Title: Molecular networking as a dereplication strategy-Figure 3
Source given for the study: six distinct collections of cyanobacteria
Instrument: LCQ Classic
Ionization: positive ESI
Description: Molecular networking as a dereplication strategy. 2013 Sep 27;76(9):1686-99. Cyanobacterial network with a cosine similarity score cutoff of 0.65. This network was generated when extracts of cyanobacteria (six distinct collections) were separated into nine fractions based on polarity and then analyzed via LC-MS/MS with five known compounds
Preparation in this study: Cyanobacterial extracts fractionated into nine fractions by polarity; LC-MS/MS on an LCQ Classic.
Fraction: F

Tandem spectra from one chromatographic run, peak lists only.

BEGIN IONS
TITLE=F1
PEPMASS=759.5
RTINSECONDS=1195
295.7 8
298.7 6
321.3 21
345.0 9
428.7 15
434.9 6
453.0 4
472.0 3
627.0 4
658.9 100
660.0 19
690.8 13
699.3 9
714.1 7
741.1 5
759.2 6
END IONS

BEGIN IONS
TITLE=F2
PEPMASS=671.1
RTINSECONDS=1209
246.9 20
317.0 8
465.0 97
466.0 18
523.0 88
523.9 11
671.0 100
END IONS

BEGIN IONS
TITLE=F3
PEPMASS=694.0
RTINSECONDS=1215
206.9 5
294.9 24
442.3 6
442.9 44
456.9 3
500.9 70
648.8 100
END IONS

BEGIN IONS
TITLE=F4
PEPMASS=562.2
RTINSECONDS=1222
233.7 3
266.8 3
306.6 3
336.0 5
345.9 12
363.8 20
369.0 19
383.0 35
417.0 4
462.7 4
473.0 100
502.8 3
534.2 10
544.1 5
END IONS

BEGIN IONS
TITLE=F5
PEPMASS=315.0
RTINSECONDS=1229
131.0 16
138.8 5
143.0 5
145.0 7
146.9 6
166.9 25
171.0 11
175.0 7
181.0 5
181.9 100
185.0 8
199.0 6
213.1 5
222.0 5
227.0 6
237.0 5
268.1 7
313.0 7
END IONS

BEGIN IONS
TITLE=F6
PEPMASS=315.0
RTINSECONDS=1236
131.0 17
138.9 6
145.0 5
146.9 8
166.9 35
168.0 6
171.0 13
175.0 7
181.3 25
182.0 100
183.0 8
185.1 6
196.7 5
198.9 12
209.1 6
227.0 8
237.0 6
313.1 17
END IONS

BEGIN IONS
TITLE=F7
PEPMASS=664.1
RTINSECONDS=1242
206.9 25
264.8 57
412.8 39
470.8 58
618.8 100
END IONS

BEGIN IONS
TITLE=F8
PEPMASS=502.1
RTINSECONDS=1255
256.1 3
434.0 5
452.1 10
466.1 100
470.0 5
484.0 96
END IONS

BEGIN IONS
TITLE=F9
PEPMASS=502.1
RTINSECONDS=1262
256.0 4
328.6 3
452.0 12
466.1 57
469.9 7
484.0 100
502.3 3
END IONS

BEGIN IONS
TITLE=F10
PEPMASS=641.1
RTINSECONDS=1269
246.9 32
287.0 6
327.4 6
387.1 4
394.8 3
434.9 71
475.1 4
493.0 100
493.9 6
622.8 8
640.9 56
END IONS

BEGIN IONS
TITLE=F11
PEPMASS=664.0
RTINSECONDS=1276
206.8 20
264.8 35
412.7 20
470.1 3
470.8 42
618.8 100
END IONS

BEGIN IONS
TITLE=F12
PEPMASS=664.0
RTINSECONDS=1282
206.8 15
264.9 38
412.8 31
470.8 40
618.8 100
END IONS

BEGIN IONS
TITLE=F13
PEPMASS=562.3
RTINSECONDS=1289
217.7 14
278.9 10
285.3 4
295.2 5
297.2 4
366.9 25
385.1 4
386.5 4
405.3 13
420.3 7
495.2 9
498.2 14
498.9 100
516.7 6
528.8 5
534.1 4
544.0 10
553.1 5
END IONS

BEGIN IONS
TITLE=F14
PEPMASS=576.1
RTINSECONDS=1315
193.9 4
321.0 3
349.9 4
359.8 13
377.9 22
383.0 46
487.0 100
548.0 11
END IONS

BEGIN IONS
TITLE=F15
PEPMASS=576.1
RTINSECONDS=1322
193.9 5
350.1 3
359.9 13
377.9 24
383.0 46
487.0 100
548.1 10
END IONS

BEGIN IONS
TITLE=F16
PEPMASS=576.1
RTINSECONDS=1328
193.8 3
321.0 4
332.0 5
350.0 5
359.9 15
377.9 21
383.0 56
487.0 100
548.1 11
END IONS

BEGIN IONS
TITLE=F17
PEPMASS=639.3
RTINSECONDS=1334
338.4 3
363.1 2
396.0 1
404.3 3
421.0 3
447.0 32
448.1 1
541.2 5
621.2 30
639.2 100
END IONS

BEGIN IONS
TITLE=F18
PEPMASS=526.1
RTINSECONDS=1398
199.9 8
210.0 35
227.8 100
245.8 6
269.1 6
296.8 7
299.2 9
310.0 11
327.8 27
345.0 55
381.0 12
398.9 77
409.8 7
426.8 9
481.0 8
497.6 9
498.2 38
508.2 91
END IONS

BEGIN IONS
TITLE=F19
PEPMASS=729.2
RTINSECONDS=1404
301.7 29
313.2 57
314.0 21
369.8 17
381.1 18
382.0 100
415.2 25
421.1 36
422.2 46
461.0 16
498.7 19
575.1 85
651.1 38
660.6 21
669.3 43
684.8 20
697.3 22
729.2 36
END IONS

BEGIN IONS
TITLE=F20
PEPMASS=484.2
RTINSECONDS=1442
256.0 15
434.1 12
452.1 30
466.1 100
END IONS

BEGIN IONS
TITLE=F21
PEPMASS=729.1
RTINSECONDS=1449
301.7 8
313.5 29
314.7 7
329.8 13
369.4 6
381.9 22
407.0 6
421.0 11
515.2 11
543.1 8
559.2 9
575.1 100
637.1 22
651.3 15
669.2 47
697.1 48
711.3 20
729.3 20
END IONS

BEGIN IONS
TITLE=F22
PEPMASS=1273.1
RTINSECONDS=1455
453.0 14
567.2 17
643.2 22
653.1 18
711.1 15
729.1 28
739.1 43
815.2 46
825.2 44
901.1 57
911.1 71
987.2 53
997.1 100
1073.2 63
1083.1 84
1159.3 48
1169.2 73
1273.2 66
END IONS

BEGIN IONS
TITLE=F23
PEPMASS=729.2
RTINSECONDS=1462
288.9 4
310.3 6
313.4 23
329.9 14
381.9 52
515.2 10
543.0 5
559.1 5
575.1 100
579.7 5
592.6 6
637.2 18
641.0 10
651.2 18
669.3 53
697.2 17
711.2 33
729.2 27
END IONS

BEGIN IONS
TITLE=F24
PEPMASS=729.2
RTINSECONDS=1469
313.5 31
329.7 15
340.5 18
341.5 11
342.4 12
381.9 34
436.2 12
441.2 17
483.0 13
575.1 100
592.3 19
651.3 14
655.5 11
660.4 40
669.2 62
697.2 24
711.2 30
729.3 28
END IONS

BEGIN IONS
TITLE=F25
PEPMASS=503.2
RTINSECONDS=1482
300.0 9
312.1 9
360.0 4
443.1 100
461.1 75
484.8 5
486.0 4
END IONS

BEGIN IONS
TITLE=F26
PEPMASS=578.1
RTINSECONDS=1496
361.9 14
379.9 10
385.0 40
488.4 3
489.0 100
550.1 9
END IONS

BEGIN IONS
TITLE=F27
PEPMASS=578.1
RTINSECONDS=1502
193.9 3
361.8 18
379.9 9
385.0 46
489.0 100
550.1 8
560.1 3
END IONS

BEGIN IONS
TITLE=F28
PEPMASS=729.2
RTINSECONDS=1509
276.9 17
342.1 16
356.5 15
388.0 46
439.0 16
455.1 26
457.2 15
470.1 30
473.0 45
488.0 100
489.2 14
575.1 36
637.3 26
651.2 45
669.2 29
697.4 14
711.0 55
729.3 19
END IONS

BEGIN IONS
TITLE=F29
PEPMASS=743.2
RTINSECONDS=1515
313.3 10
338.9 10
370.0 100
378.3 10
379.3 20
395.4 26
396.1 27
402.8 14
409.1 26
410.3 77
435.2 12
436.0 28
589.1 53
665.3 22
683.3 15
711.3 14
725.2 29
743.2 20
END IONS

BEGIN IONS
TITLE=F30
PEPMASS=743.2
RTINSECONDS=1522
313.4 28
369.9 32
381.1 7
396.0 100
405.5 9
409.5 14
410.4 9
421.3 10
433.2 8
434.8 13
435.5 8
436.1 88
529.1 6
589.1 42
665.2 7
711.2 10
725.2 17
743.5 15
END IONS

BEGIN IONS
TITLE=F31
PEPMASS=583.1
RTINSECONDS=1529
172.9 4
175.0 4
201.0 4
202.9 4
258.1 32
260.1 21
276.0 10
290.0 56
291.9 100
294.0 36
380.9 7
382.9 3
408.9 9
END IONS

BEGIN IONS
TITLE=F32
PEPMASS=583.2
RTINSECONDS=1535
172.8 3
174.8 6
200.9 4
202.8 7
258.1 32
260.1 17
274.1 3
276.1 13
290.0 57
292.0 100
293.9 33
381.0 5
408.9 17
END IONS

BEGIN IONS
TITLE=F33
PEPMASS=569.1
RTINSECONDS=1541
172.9 3
175.0 4
202.8 7
246.0 7
262.0 9
278.0 92
279.9 31
290.0 100
367.0 28
369.0 12
394.9 5
END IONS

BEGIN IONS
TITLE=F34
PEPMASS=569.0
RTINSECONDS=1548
172.9 5
175.1 4
201.0 5
203.0 10
218.2 3
232.0 3
246.1 7
262.0 8
278.0 100
279.9 32
290.0 89
367.0 34
368.8 7
394.9 14
END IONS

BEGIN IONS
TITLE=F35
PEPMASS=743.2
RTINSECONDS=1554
299.5 5
312.1 4
313.6 34
369.0 6
370.0 12
379.3 4
396.1 100
403.7 4
410.4 5
428.1 5
431.9 10
433.1 7
434.3 9
435.4 25
436.3 39
589.2 18
711.2 8
725.2 5
END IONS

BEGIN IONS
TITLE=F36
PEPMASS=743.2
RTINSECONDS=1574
313.5 5
370.3 4
396.0 32
435.4 5
436.2 11
462.0 4
502.7 3
529.1 4
589.1 100
651.3 11
683.1 15
711.3 7
713.1 7
725.4 6
743.3 18
END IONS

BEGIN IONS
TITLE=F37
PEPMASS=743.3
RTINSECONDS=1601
312.9 7
313.6 23
396.0 100
411.5 7
432.3 8
433.7 9
435.3 18
436.1 67
497.0 8
557.0 7
559.2 7
589.2 79
651.1 18
683.2 10
711.2 19
713.3 11
725.3 8
743.3 24
END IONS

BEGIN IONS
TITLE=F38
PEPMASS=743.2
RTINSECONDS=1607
313.6 22
368.7 8
396.0 100
405.6 8
420.9 5
421.7 10
427.3 5
434.7 11
436.0 58
436.6 18
462.0 9
557.1 6
589.2 82
651.1 10
665.2 10
683.3 15
711.3 11
725.1 10
END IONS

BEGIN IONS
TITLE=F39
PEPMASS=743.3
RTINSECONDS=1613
313.4 8
370.0 5
381.0 5
396.0 39
431.0 5
434.8 6
436.0 23
436.7 12
462.0 8
557.2 10
589.1 100
651.3 16
665.2 15
683.2 17
711.2 13
713.2 7
725.2 11
743.2 23
END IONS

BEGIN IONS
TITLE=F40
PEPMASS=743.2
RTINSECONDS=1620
313.5 10
343.9 6
369.2 8
384.0 8
396.0 32
434.9 5
436.1 17
465.9 4
529.0 5
588.1 4
589.2 100
651.3 17
665.3 10
683.2 16
711.3 8
713.2 5
725.3 9
743.4 20
END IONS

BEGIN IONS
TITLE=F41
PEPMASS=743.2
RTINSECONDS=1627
288.7 7
313.6 9
369.2 5
369.9 6
381.1 6
396.0 50
423.3 4
436.0 26
436.7 11
462.2 9
497.1 5
529.0 6
573.0 4
589.1 100
651.2 23
683.2 17
711.2 5
743.3 19
END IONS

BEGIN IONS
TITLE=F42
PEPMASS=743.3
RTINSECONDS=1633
313.5 5
370.0 4
396.0 14
436.3 6
462.1 8
497.1 6
529.1 4
557.2 4
573.1 3
589.2 100
651.2 19
665.2 3
683.3 15
711.1 4
725.3 9
743.3 17
END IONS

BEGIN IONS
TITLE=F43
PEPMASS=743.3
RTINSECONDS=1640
289.0 5
313.6 8
396.1 11
410.4 4
436.1 12
462.0 13
497.2 7
502.8 4
529.2 4
573.0 4
589.2 100
651.2 29
665.1 3
683.3 18
711.3 6
713.3 5
725.2 15
743.4 14
END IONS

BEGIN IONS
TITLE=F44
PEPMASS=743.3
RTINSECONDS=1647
313.7 6
344.1 5
369.8 8
384.5 5
396.0 27
421.1 6
435.0 5
436.1 39
462.1 9
476.0 6
497.2 7
589.1 100
651.2 22
665.2 10
683.3 14
711.1 5
725.3 9
743.3 27
END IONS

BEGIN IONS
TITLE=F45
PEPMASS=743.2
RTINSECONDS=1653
313.6 24
369.7 5
396.0 37
409.6 4
434.1 4
435.5 4
436.4 25
447.2 3
513.2 4
557.1 3
589.2 100
605.5 5
651.2 16
665.2 8
683.3 25
711.3 4
725.2 5
743.3 17
END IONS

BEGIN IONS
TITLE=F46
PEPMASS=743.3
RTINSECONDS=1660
313.4 11
369.9 5
381.0 4
396.0 23
436.2 15
447.0 4
462.0 12
472.1 5
496.9 9
501.2 4
502.0 5
589.2 100
651.2 22
665.1 5
683.1 12
711.3 7
725.1 6
743.3 31
END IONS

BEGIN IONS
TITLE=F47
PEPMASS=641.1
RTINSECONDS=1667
207.4 26
209.0 23
265.0 24
279.0 33
353.1 21
373.1 24
410.9 30
414.7 30
429.2 40
471.0 44
485.1 22
489.1 34
549.1 26
563.2 53
581.2 100
622.8 68
623.4 25
641.2 44
END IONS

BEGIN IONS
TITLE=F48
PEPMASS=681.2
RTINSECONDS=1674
239.0 3
449.2 4
467.2 5
509.2 17
511.2 4
527.2 100
571.1 5
575.2 3
589.2 29
603.2 41
621.2 34
643.1 11
663.2 82
681.3 9
END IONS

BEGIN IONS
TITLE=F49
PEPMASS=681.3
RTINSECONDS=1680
435.2 4
449.0 8
467.2 5
509.2 16
527.1 100
575.2 6
589.2 31
603.2 43
621.2 34
641.6 3
643.1 12
663.2 87
681.3 13
END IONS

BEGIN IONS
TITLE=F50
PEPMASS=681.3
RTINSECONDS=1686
449.1 6
509.2 17
511.2 3
527.2 71
575.3 8
589.2 27
603.2 36
605.3 4
621.2 25
623.2 6
625.4 3
641.8 4
642.8 6
643.7 4
663.2 100
681.3 13
END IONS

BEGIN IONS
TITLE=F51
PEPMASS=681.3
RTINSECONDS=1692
449.1 5
467.2 5
483.0 3
509.2 25
527.2 100
589.2 44
603.2 55
605.2 6
621.2 24
623.2 35
643.1 6
663.2 99
681.3 16
END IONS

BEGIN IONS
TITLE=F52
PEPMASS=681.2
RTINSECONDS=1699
329.0 3
449.1 7
467.0 7
489.4 3
509.1 14
527.2 100
571.3 3
575.3 4
589.2 42
603.2 42
605.1 4
621.2 24
623.2 20
641.1 3
643.1 7
663.2 76
681.2 12
END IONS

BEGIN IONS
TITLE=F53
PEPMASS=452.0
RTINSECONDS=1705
283.0 46
314.9 8
342.8 100
358.6 8
374.9 27
388.0 26
END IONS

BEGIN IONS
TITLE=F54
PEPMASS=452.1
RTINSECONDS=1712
265.0 4
283.0 60
315.0 9
342.9 100
358.5 9
374.9 24
388.0 21
END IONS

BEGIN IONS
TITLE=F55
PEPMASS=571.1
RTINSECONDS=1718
175.0 10
202.9 20
207.9 4
219.2 6
246.1 8
262.1 8
278.0 100
279.3 9
279.9 19
291.9 97
368.9 31
377.6 4
394.8 5
414.0 5
END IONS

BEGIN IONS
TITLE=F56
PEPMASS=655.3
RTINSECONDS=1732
316.5 3
333.3 2
342.8 2
361.1 12
396.9 4
450.7 3
469.9 2
487.9 3
540.8 3
552.9 1
575.2 1
581.1 2
582.5 7
593.1 4
594.9 4
597.5 2
637.3 4
655.3 100
END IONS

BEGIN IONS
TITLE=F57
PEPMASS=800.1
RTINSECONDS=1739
361.2 27
413.1 29
464.8 23
492.1 26
518.4 21
527.4 96
567.6 28
595.8 27
626.5 56
633.1 21
726.0 37
739.3 71
745.1 24
753.0 30
767.7 46
781.2 34
789.5 24
800.3 100
END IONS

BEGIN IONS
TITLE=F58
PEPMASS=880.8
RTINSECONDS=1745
579.0 50
582.1 21
607.9 36
633.5 21
682.2 30
696.2 20
697.9 30
729.1 23
744.6 30
767.4 57
792.3 33
794.3 29
808.9 30
809.5 25
811.4 43
834.3 24
862.4 31
880.5 100
END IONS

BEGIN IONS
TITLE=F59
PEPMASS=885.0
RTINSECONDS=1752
334.7 38
352.0 18
387.0 51
442.7 28
544.6 23
579.6 34
602.1 35
606.7 23
618.1 21
664.7 33
676.2 19
730.6 29
739.5 20
846.2 23
847.6 21
855.0 20
883.4 100
885.3 81
END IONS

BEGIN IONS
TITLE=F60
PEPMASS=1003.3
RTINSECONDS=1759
528.0 9
548.1 11
723.9 14
724.9 41
964.9 23
970.9 21
988.9 19
1003.7 100
END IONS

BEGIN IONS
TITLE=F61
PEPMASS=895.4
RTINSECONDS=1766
469.1 6
470.0 4
552.3 22
553.3 8
596.2 3
597.2 5
695.6 4
696.3 78
697.2 38
823.3 42
824.3 47
827.1 10
881.8 3
895.4 100
END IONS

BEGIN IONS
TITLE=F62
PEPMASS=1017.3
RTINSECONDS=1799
582.8 18
647.0 3
662.1 12
675.1 8
706.9 9
712.9 14
739.2 2
837.3 6
919.4 4
957.7 42
999.7 7
1017.4 100
END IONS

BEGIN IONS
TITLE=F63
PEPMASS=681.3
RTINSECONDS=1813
449.1 5
509.2 18
511.2 3
527.1 78
575.2 4
589.2 19
603.2 36
621.3 24
642.1 4
643.2 12
663.2 100
681.2 23
END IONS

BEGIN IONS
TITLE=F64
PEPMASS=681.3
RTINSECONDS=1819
313.7 4
449.1 4
509.1 22
527.2 68
575.0 4
589.2 30
603.2 44
605.2 6
621.3 19
623.3 27
641.0 4
642.4 5
643.2 5
663.2 100
681.3 22
END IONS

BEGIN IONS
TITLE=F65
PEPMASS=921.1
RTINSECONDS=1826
308.9 19
364.9 21
453.8 17
497.8 22
542.5 17
548.5 16
600.0 18
603.9 41
644.1 21
664.7 21
677.1 18
814.2 32
860.5 30
888.1 66
902.2 22
915.0 52
919.5 100
921.3 88
END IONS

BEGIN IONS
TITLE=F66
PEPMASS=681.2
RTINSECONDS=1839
435.1 5
449.2 6
467.2 3
509.1 23
511.2 4
527.2 100
529.2 3
549.3 3
589.2 43
603.2 38
620.5 4
621.3 27
641.3 4
642.3 6
643.3 11
662.6 5
663.2 80
681.3 14
END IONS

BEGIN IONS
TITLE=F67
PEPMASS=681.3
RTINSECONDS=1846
435.2 3
449.2 5
467.2 6
489.5 6
509.2 22
511.3 3
527.2 100
529.3 4
571.3 4
575.2 7
589.2 39
603.2 37
621.3 27
641.5 4
643.1 5
663.2 83
681.2 21
END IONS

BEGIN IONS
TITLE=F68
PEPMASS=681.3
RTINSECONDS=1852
435.1 7
449.1 6
467.2 6
509.1 14
511.2 3
527.1 100
528.5 3
571.1 5
575.1 4
589.2 46
603.2 46
621.2 27
642.7 7
643.5 8
663.2 89
681.3 17
END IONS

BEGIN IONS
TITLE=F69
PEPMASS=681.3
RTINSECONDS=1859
435.0 9
449.1 4
467.1 8
509.1 21
527.1 100
551.8 4
571.2 4
575.3 4
588.2 5
589.2 45
603.3 39
621.2 28
638.7 3
642.9 9
649.7 3
662.4 3
663.2 84
681.3 30
END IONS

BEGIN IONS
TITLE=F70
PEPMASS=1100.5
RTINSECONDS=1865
848.6 10
963.9 2
988.2 4
1020.1 2
1063.6 20
1064.9 4
1082.3 5
1100.4 100
END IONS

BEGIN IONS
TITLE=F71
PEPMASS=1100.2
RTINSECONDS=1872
683.2 18
946.4 2
1000.3 4
1099.9 100
END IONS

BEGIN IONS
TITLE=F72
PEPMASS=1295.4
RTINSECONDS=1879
659.3 10
697.1 8
739.4 14
755.8 8
1017.1 18
1048.4 3
1069.4 4
1172.8 15
1263.3 37
1295.6 100
END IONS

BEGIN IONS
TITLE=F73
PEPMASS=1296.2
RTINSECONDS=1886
659.2 18
684.5 3
696.1 8
698.8 8
712.1 4
724.0 3
788.7 7
910.8 11
979.3 22
986.5 8
994.8 2
1016.7 4
1122.2 31
1188.3 6
1196.4 10
1276.3 2
1280.5 4
1296.3 100
END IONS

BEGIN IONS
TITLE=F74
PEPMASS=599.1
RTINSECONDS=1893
207.0 34
208.8 29
221.0 56
252.9 17
272.9 18
293.2 19
314.7 17
390.9 63
391.6 48
401.1 20
419.1 49
427.7 43
433.9 18
521.3 23
539.2 40
543.0 31
581.0 77
599.3 100
END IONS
